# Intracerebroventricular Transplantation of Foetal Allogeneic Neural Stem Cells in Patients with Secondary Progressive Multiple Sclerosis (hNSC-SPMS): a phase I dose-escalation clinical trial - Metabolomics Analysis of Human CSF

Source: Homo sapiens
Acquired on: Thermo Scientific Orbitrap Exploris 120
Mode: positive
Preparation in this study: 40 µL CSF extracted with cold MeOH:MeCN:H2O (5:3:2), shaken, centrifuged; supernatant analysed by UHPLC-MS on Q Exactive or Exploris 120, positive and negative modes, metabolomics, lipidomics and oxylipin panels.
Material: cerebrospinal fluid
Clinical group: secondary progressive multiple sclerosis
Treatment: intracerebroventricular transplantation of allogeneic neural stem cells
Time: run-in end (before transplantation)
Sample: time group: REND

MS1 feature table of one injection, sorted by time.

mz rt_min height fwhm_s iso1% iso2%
108.0151 0.82 1.3e5 6 - -
83.0375 0.82 8.9e4 3 - -
155.9744 0.82 8.5e4 56 - -
134.0393 0.82 8.4e4 4 - -
158.9977 0.82 5.5e4 4 - -
138.5120 0.82 4.9e4 5 - -
90.5071 0.82 3.5e5 4 - -
175.9544 0.82 7.0e4 7 - -
106.5203 0.82 6.9e4 6 - -
109.5218 0.82 6.3e4 4 - -
186.0086 0.82 4.9e4 7 - -
82.5371 0.83 7.5e5 6 - -
100.0113 0.83 5.3e5 54 - -
94.0452 0.83 2.1e5 5 - -
102.0341 0.83 1.6e5 6 - -
168.9825 0.83 1.1e5 6 - -
229.9746 0.83 9.8e4 4 - -
145.9899 0.83 2.1e5 4 - -
182.0291 0.83 8.6e4 4 - -
119.0295 0.83 7.8e4 3 - -
112.5193 0.83 5.0e4 3 - -
177.0083 0.83 4.9e4 6 - -
125.9864 0.84 1.0e5 54 - -
214.0035 0.84 7.3e4 5 - -
140.9958 0.86 8.2e4 27 - -
162.9926 0.86 5.1e4 5 - -
186.9927 0.86 1.1e5 12 - -
142.9664 0.86 8.5e4 5 - -
173.9848 0.87 6.3e4 10 - -
75.0998 0.87 4.5e4 5 - -
190.9875 0.88 1.6e5 6 - -
170.9816 0.88 8.9e4 5 - -
185.9832 0.89 1.1e5 37 - -
204.1231 0.89 8.4e4 2 - -
169.9773 0.89 7.6e4 7 - -
169.9899 0.89 5.6e4 2 - -
241.9747 0.89 1.6e5 2 - -
353.2663 0.89 9.4e4 17 - -
144.9569 0.89 6.2e4 9 - -
308.0912 0.89 2.4e5 1 - -
137.9875 0.89 1.2e5 14 - -
128.9509 0.89 1.1e5 6 - -
217.0032 0.89 4.5e4 5 - -
123.0554 0.90 3.4e5 1 - -
227.0114 0.90 2.5e5 1 - -
148.0427 0.90 2.3e5 1 - -
152.0473 0.90 1.8e5 25 - -
166.0724 0.90 1.5e5 1 - -
133.0319 0.90 1.4e5 1 - -
476.3220 0.90 1.3e5 12 24 -
265.9513 0.90 1.0e5 1 - -
224.1281 0.90 7.8e4 4 - -
283.1401 0.90 4.5e4 1 - -
223.0636 0.90 7.4e5 73 - -
242.9825 0.90 6.5e5 2 - -
233.9821 0.90 5.4e5 2 - -
335.9776 0.90 4.8e5 1 - -
159.0278 0.90 4.5e5 1 - -
158.0448 0.90 4.5e5 1 - -
307.0832 0.90 4.2e5 1 - -
129.0184 0.90 3.8e5 1 - -
90.5071 0.90 3.5e5 4 - -
332.2877 0.90 3.4e5 68 - -
437.9730 0.90 3.2e5 1 - -
134.0449 0.90 3.2e5 1 - -
236.9982 0.90 2.9e5 1 - -
205.0287 0.90 2.5e5 1 - -
285.9848 0.90 2.5e5 1 - -
140.9872 0.90 2.4e5 2 - -
175.0237 0.90 1.9e5 1 - -
193.0343 0.90 1.6e5 2 - -
291.9760 0.90 1.6e5 1 - -
219.9665 0.90 1.2e5 1 - -
166.0533 0.90 1.2e5 1 - -
157.0131 0.90 1.1e5 2 - -
275.0087 0.90 9.7e4 1 - -
251.9927 0.90 9.6e4 2 - -
125.0711 0.90 9.6e4 1 - -
174.0342 0.90 9.5e4 3 - -
307.0241 0.90 9.2e4 1 - -
145.5128 0.90 8.1e4 1 - -
271.0012 0.90 8.0e4 2 - -
139.0026 0.90 7.8e4 2 - -
205.9871 0.90 7.4e4 1 - -
295.9743 0.90 6.6e4 1 - -
225.9797 0.90 6.3e4 1 - -
201.9558 0.90 5.5e4 1 - -
359.3157 0.91 3.6e5 68 - -
230.9825 0.91 1.9e5 2 - -
355.0699 0.91 1.3e5 71 31 -
129.0526 0.91 1.3e5 1 - -
148.0968 0.91 1.2e5 1 - -
241.1547 0.91 1.2e5 1 - -
135.0030 0.91 1.2e5 4 - -
113.0348 0.91 8.1e4 1 - -
282.9303 0.91 7.6e4 1 - -
202.0291 0.91 7.4e4 2 - -
304.9122 0.91 6.9e4 2 - -
88.0232 0.91 5.2e4 5 - -
240.9871 0.91 5.1e4 2 - -
611.1686 0.91 5.0e4 11 - -
160.9724 0.91 4.5e4 6 - -
96.0446 0.91 3.8e5 1 - -
250.0380 0.91 2.7e5 2 - -
136.0758 0.91 1.7e5 1 - -
133.5149 0.91 1.4e5 2 - -
229.9747 0.91 1.2e5 2 - -
260.9724 0.91 1.1e5 1 - -
147.0441 0.91 8.1e4 1 - -
88.0043 0.91 7.3e4 20 - -
123.0442 0.91 6.5e4 1 - -
261.0581 0.91 6.0e4 3 - -
293.2085 0.91 5.0e4 8 - -
154.0475 0.92 1.6e5 1 - -
132.0656 0.92 1.5e5 2 - -
480.1573 0.92 1.1e5 27 - -
162.0761 0.92 1.1e5 2 - -
135.0805 0.92 5.4e4 34 - -
184.0580 0.92 5.4e4 1 - -
120.0656 0.92 4.8e4 2 - -
508.1887 0.92 6.1e4 27 - -
205.0504 0.92 6.0e4 1 - -
87.5053 0.92 4.9e4 8 - -
297.0825 0.93 3.7e5 68 - -
86.0601 0.93 5.9e4 5 - -
206.0118 0.93 5.5e4 7 - -
205.0641 0.93 2.2e5 2 - -
77.0011 0.93 5.9e4 6 - -
181.0529 0.94 4.6e5 4 8 -
305.0980 0.94 1.5e5 4 - -
327.0800 0.94 7.8e4 3 - -
148.0605 0.94 4.7e4 5 - -
112.5189 0.94 5.0e4 8 - -
200.5255 0.94 4.6e4 2 - -
190.9875 0.94 1.5e5 8 - -
170.4879 0.95 5.6e4 13 - -
372.1004 0.95 3.8e5 68 - -
373.0981 0.95 3.1e5 69 - -
255.9903 0.95 6.3e4 6 - -
170.9816 0.96 8.2e4 6 - -
214.0036 0.96 4.8e4 9 - -
126.9720 0.96 1.4e5 43 - -
313.2738 0.97 7.8e5 70 22 -
341.3051 0.97 1.4e5 59 - -
143.0339 0.97 1.1e5 74 - -
595.1559 0.97 5.8e4 48 - -
113.0711 0.98 5.1e4 65 - -
213.9797 0.98 5.8e4 5 - -
120.0809 0.98 3.0e5 3 - -
133.1053 0.98 2.4e5 7 - -
86.0966 0.99 4.2e5 7 - -
465.1271 0.99 1.7e5 60 - -
241.2162 0.99 6.0e4 61 - -
100.5129 0.99 4.5e4 14 - -
256.2352 0.99 6.2e4 65 - -
87.5057 1.00 5.4e4 6 - -
101.0118 1.01 8.2e4 6 - -
333.2908 1.02 5.0e4 34 - -
214.9875 1.02 4.6e4 4 - -
237.2213 1.03 1.1e5 67 - -
87.0442 1.03 7.0e4 29 - -
113.0599 1.03 6.1e4 58 - -
113.0295 1.03 4.6e4 5 - -
225.0604 1.03 8.6e4 69 - -
197.9848 1.04 4.0e5 5 - -
448.2907 1.04 3.2e5 47 25 -
204.9794 1.04 5.4e4 5 - -
119.0294 1.04 6.8e4 2 - -
182.9618 1.04 5.7e4 58 - -
244.9981 1.05 1.2e5 6 - -
221.9820 1.05 6.1e4 6 - -
239.0114 1.05 5.4e4 5 - -
203.9716 1.06 6.3e4 6 - -
112.5197 1.06 5.7e4 8 - -
313.2374 1.06 4.5e4 32 - -
153.0659 1.06 1.5e5 6 - -
175.0899 1.07 8.0e4 81 - -
464.1304 1.07 2.8e5 63 - -
146.0812 1.07 1.2e5 7 - -
162.0583 1.07 7.6e4 5 - -
101.0103 1.07 5.4e4 11 - -
121.0649 1.07 4.1e5 58 - -
308.8579 1.08 5.9e4 21 - -
269.1384 1.08 1.1e5 71 - -
91.0060 1.09 1.3e5 38 - -
168.0631 1.09 7.5e4 6 - -
249.9573 1.09 5.0e4 23 - -
200.0004 1.09 1.2e5 49 - -
155.9936 1.09 7.8e4 35 - -
112.5195 1.09 5.5e4 2 - -
78.9990 1.10 8.3e4 7 - -
99.0099 1.10 9.9e4 30 - -
235.9598 1.11 5.3e4 12 - -
204.9852 1.11 7.2e4 6 - -
556.1728 1.12 5.6e4 27 - -
429.0888 1.12 5.2e4 25 - -
217.9566 1.12 1.5e5 6 - -
265.2526 1.12 7.8e4 53 - -
98.0162 1.12 6.8e4 12 - -
112.5194 1.12 6.7e4 3 - -
83.0856 1.12 6.2e4 17 - -
232.9801 1.12 5.5e5 7 - -
209.9641 1.12 7.8e4 6 - -
176.0318 1.12 6.0e4 6 - -
191.9621 1.12 5.4e4 6 - -
250.9907 1.12 4.9e4 5 - -
110.5417 1.12 4.7e4 12 - -
90.5071 1.13 5.3e5 15 - -
90.0054 1.13 1.2e5 13 - -
119.0294 1.13 1.0e5 2 - -
115.9642 1.13 1.9e5 14 - -
101.5089 1.13 1.6e5 56 - -
189.9615 1.13 5.9e4 4 - -
113.0295 1.13 5.6e4 6 - -
181.9957 1.13 5.1e4 2 - -
204.0267 1.14 1.2e5 7 - -
250.0507 1.14 4.6e4 3 - -
194.0424 1.14 7.4e4 5 - -
167.0128 1.14 4.6e4 46 - -
88.5092 1.15 7.5e5 65 - -
116.0528 1.15 2.2e5 9 - -
107.5175 1.15 7.0e4 4 - -
466.1273 1.15 6.7e4 16 - -
189.9617 1.15 5.9e4 2 - -
299.0793 1.15 5.6e4 56 - -
311.2217 1.15 4.7e4 42 - -
101.0116 1.16 5.7e4 1 - -
234.1319 1.16 4.9e4 30 - -
131.9037 1.16 7.1e4 58 - -
113.5281 1.17 8.4e4 16 - -
112.5197 1.17 6.4e4 4 - -
101.0117 1.17 6.1e4 2 - -
170.4880 1.18 6.0e4 4 - -
68.9935 1.18 4.7e5 23 - -
255.2319 1.18 2.9e5 79 - -
99.0108 1.18 1.9e5 50 - -
70.0125 1.18 1.5e5 48 - -
184.4854 1.18 6.8e4 12 - -
259.1540 1.19 7.6e4 68 - -
87.5054 1.19 4.9e4 6 - -
81.5206 1.19 3.3e5 55 - -
105.0164 1.20 5.3e4 42 - -
87.5053 1.20 4.6e4 5 - -
119.0295 1.20 9.2e4 4 - -
176.0134 1.21 8.6e4 47 - -
235.2056 1.21 6.9e4 68 - -
101.0599 1.22 6.8e4 5 - -
120.5257 1.22 5.2e4 29 - -
90.5071 1.23 5.3e5 5 - -
234.9471 1.23 1.3e5 38 - -
116.5243 1.23 5.7e4 15 - -
259.8943 1.23 5.1e4 41 - -
99.5313 1.24 1.1e5 23 - -
360.3190 1.24 8.7e4 59 - -
109.5155 1.24 5.8e4 35 - -
224.0670 1.24 5.8e4 35 - -
98.0162 1.25 6.8e4 6 - -
120.0237 1.25 7.0e4 33 - -
77.0011 1.26 5.9e4 23 - -
299.0618 1.26 1.0e5 57 - -
298.0816 1.26 7.2e4 61 - -
389.1119 1.27 1.3e5 70 - -
101.0118 1.27 7.2e4 6 - -
362.2255 1.28 6.9e4 68 - -
537.1498 1.28 7.5e4 35 - -
143.0396 1.29 9.2e4 35 - -
284.2665 1.29 6.6e4 59 - -
300.2615 1.29 6.2e4 61 - -
270.2145 1.29 5.5e4 65 - -
119.5280 1.30 1.2e5 13 - -
267.2683 1.30 5.9e4 46 - -
303.2531 1.30 9.5e4 59 - -
162.9991 1.30 5.4e4 1 - -
101.0963 1.30 1.7e5 53 - -
224.0632 1.30 1.3e5 69 - -
98.0162 1.30 7.5e4 14 - -
89.0109 1.30 5.9e4 37 - -
119.0294 1.31 9.8e4 1 - -
112.5279 1.31 5.1e5 41 - -
157.0859 1.31 6.2e4 22 - -
171.9591 1.32 7.6e4 52 - -
128.9044 1.32 6.3e4 54 - -
86.5057 1.32 5.9e4 21 - -
87.5053 1.32 5.5e4 3 - -
97.9689 1.32 5.0e4 34 - -
119.0295 1.33 8.8e4 4 - -
101.0118 1.33 8.3e4 25 - -
367.1500 1.33 5.5e4 9 - -
669.1752 1.33 5.0e4 65 - -
151.0754 1.33 5.0e4 44 - -
162.9990 1.33 4.8e4 6 - -
130.0080 1.34 8.5e4 46 - -
318.8867 1.34 6.4e4 16 - -
91.0277 1.34 6.3e4 25 - -
158.0029 1.35 4.0e5 50 - -
142.9619 1.35 1.2e5 53 - -
143.9590 1.35 8.1e4 41 - -
595.1375 1.35 7.3e4 68 - -
283.1904 1.35 6.3e4 51 - -
281.0514 1.35 4.8e4 46 - -
109.1014 1.36 5.7e4 54 - -
331.9156 1.36 4.9e4 34 - -
101.0199 1.36 5.5e4 27 - -
181.9959 1.36 5.4e4 12 - -
87.5056 1.36 5.4e4 3 - -
84.0809 1.37 1.3e5 16 - -
343.2116 1.37 3.6e5 83 - -
282.2792 1.38 7.6e4 69 - -
305.8995 1.38 5.9e4 28 - -
90.5071 1.38 4.8e5 5 - -
327.2531 1.39 6.8e4 67 - -
154.9669 1.39 9.6e4 46 - -
86.0064 1.39 7.5e4 20 - -
217.0343 1.39 6.2e4 20 - -
355.2844 1.39 5.1e4 64 - -
95.0857 1.39 4.6e4 56 - -
257.2475 1.39 6.6e4 27 - -
142.9591 1.40 8.0e4 55 - -
297.2425 1.40 1.9e5 86 - -
167.0554 1.40 1.8e5 58 - -
119.0293 1.40 8.2e4 1 - -
148.0185 1.40 5.2e4 35 - -
200.9723 1.41 2.8e5 56 - -
239.2370 1.41 1.3e5 58 - -
667.1770 1.41 1.1e5 86 - -
149.0449 1.41 1.1e5 58 - -
157.9738 1.41 9.0e4 49 - -
73.0648 1.41 6.0e4 6 - -
133.0496 1.41 4.6e4 55 - -
391.0913 1.41 1.1e5 55 - -
146.0529 1.41 7.0e4 59 - -
87.5056 1.42 5.6e4 7 - -
119.0294 1.42 8.6e4 2 - -
161.9696 1.43 8.2e4 54 - -
71.0290 1.43 5.1e4 43 - -
328.9155 1.43 4.7e4 24 - -
139.9633 1.43 2.2e5 56 - -
107.0199 1.43 1.7e5 28 - -
162.9995 1.43 5.1e4 6 - -
294.8628 1.43 5.0e4 45 - -
287.8888 1.44 2.0e5 31 - -
140.9618 1.44 7.5e4 49 - -
173.0807 1.44 7.2e4 42 - -
257.2111 1.44 5.2e4 65 - -
447.0997 1.44 4.6e4 56 - -
249.9574 1.44 4.5e4 3 - -
99.0125 1.44 5.1e5 63 - -
120.0809 1.45 2.9e5 14 - -
112.5194 1.45 7.0e4 8 - -
129.9790 1.45 5.8e4 26 - -
130.9665 1.45 2.7e5 42 - -
107.0199 1.45 1.7e5 13 - -
160.9724 1.45 5.3e4 37 - -
119.0293 1.46 7.1e4 2 - -
160.9643 1.47 1.1e5 39 - -
68.9935 1.47 4.4e5 29 - -
79.0179 1.47 2.2e5 49 - -
100.0141 1.47 1.8e5 56 - -
456.1682 1.47 7.2e4 51 - -
241.8839 1.47 5.2e4 23 - -
114.9717 1.48 1.5e5 44 - -
156.9660 1.48 1.3e5 42 - -
90.5071 1.48 5.0e5 4 - -
96.9610 1.48 6.0e4 53 - -
162.9995 1.48 5.7e4 2 - -
108.5177 1.49 1.3e5 57 - -
119.0294 1.49 8.0e4 2 - -
110.5417 1.49 5.2e4 28 - -
152.9508 1.49 4.7e4 32 - -
87.0806 1.50 2.5e5 51 - -
117.0548 1.50 1.3e5 56 - -
178.9749 1.50 5.1e4 39 - -
296.0379 1.50 4.8e4 45 - -
193.9300 1.50 5.9e4 24 - -
119.0857 1.52 5.1e5 74 12 -
281.2475 1.52 1.4e5 73 - -
188.0005 1.52 9.2e4 56 - -
282.9104 1.52 7.0e4 41 - -
155.9907 1.52 4.7e4 43 - -
149.9528 1.53 3.8e5 60 - -
169.9603 1.53 8.6e4 54 - -
112.5197 1.53 5.2e4 6 - -
181.9959 1.53 5.2e4 6 - -
148.9770 1.54 2.5e5 45 - -
119.0294 1.54 7.7e4 2 - -
90.5071 1.54 4.7e5 2 - -
171.9930 1.54 3.7e5 45 - -
199.9879 1.54 2.2e5 47 - -
292.3757 1.54 1.2e5 3 - -
304.8916 1.54 8.6e4 26 - -
159.9648 1.54 8.5e4 39 - -
87.5057 1.54 4.8e4 2 - -
249.9572 1.54 4.6e4 8 - -
98.0162 1.55 7.3e4 11 - -
745.1545 1.55 4.6e4 60 - -
111.5302 1.56 4.7e4 14 - -
143.9590 1.56 8.7e4 15 - -
101.0792 1.56 6.4e4 17 - -
162.9996 1.57 6.0e4 7 - -
255.3755 1.57 5.9e4 11 - -
